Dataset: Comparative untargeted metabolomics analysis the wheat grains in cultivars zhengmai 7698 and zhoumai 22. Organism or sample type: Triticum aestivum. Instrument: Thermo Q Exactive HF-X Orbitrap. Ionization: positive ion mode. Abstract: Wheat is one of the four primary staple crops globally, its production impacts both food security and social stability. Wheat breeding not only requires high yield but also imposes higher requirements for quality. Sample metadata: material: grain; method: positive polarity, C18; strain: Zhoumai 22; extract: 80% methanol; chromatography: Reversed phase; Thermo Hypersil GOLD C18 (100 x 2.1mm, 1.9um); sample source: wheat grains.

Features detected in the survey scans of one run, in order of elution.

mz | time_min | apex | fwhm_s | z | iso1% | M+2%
765.9874 | 9.59 | 1.5e7 | 3 | 2 | 70 | -
1458.9328 | 9.59 | 1.2e7 | 5 | 1 | 73 | 36
437.2048 | 9.59 | 7.9e6 | 5 | - | - | -
737.9525 | 9.59 | 7.2e6 | 8 | 2 | 75 | -
799.9814 | 9.59 | 6.1e6 | 2 | 2 | 88 | -
909.1027 | 9.59 | 4.7e6 | 4 | 2 | 134 | -
762.9794 | 9.59 | 4.0e6 | 2 | 2 | 146 | -
540.3032 | 9.59 | 3.9e6 | 3 | - | - | -
526.3041 | 9.60 | 1.6e7 | 5 | 2 | 51 | -
1149.6275 | 9.60 | 6.7e6 | 4 | 1 | 45 | -
507.3245 | 9.60 | 6.3e6 | 4 | 2 | 72 | -
716.2665 | 9.60 | 6.2e6 | 9 | - | - | -
661.4357 | 9.60 | 6.1e6 | 6 | 2 | 100 | -
601.2627 | 9.60 | 5.8e6 | 5 | - | - | -
834.4780 | 9.60 | 4.1e6 | 3 | - | - | -
496.1386 | 9.60 | 3.8e6 | 4 | - | - | -
518.1064 | 9.60 | 3.8e6 | 3 | - | - | -
401.2662 | 9.61 | 2.2e7 | 6 | 1 | 24 | -
478.3292 | 9.61 | 2.1e7 | 6 | 1 | 24 | -
104.1073 | 9.61 | 2.1e7 | 7 | 1 | 9 | -
402.2977 | 9.61 | 1.9e7 | 5 | 1 | 25 | -
602.2737 | 9.61 | 1.4e7 | 9 | 1 | 34 | -
518.8225 | 9.61 | 8.8e6 | 5 | - | - | -
1255.9160 | 9.61 | 6.8e6 | 6 | - | - | -
557.5012 | 9.61 | 6.6e6 | 4 | - | - | -
380.3156 | 9.61 | 5.0e6 | 6 | - | - | -
497.3852 | 9.61 | 4.9e6 | 4 | - | - | -
124.9999 | 9.61 | 4.6e6 | 8 | - | - | -
110.1833 | 9.61 | 3.8e6 | 4 | - | - | -
346.2330 | 9.62 | 1.6e7 | 7 | 1 | 21 | -
221.6281 | 9.62 | 1.1e7 | 7 | - | - | -
790.2703 | 9.62 | 7.4e6 | 8 | 1 | 34 | -
365.2662 | 9.62 | 6.5e6 | 7 | - | - | -
356.2646 | 9.62 | 5.2e6 | 5 | - | - | -
536.5241 | 9.62 | 4.1e6 | 3 | - | - | -
595.4719 | 9.63 | 2.2e7 | 5 | 1 | 34 | -
522.9032 | 9.63 | 1.1e7 | 4 | 2 | 82 | -
402.8652 | 9.63 | 1.0e7 | 4 | 2 | 80 | -
288.2895 | 9.63 | 7.1e6 | 7 | - | - | -
358.2263 | 9.63 | 6.1e6 | 7 | - | - | -
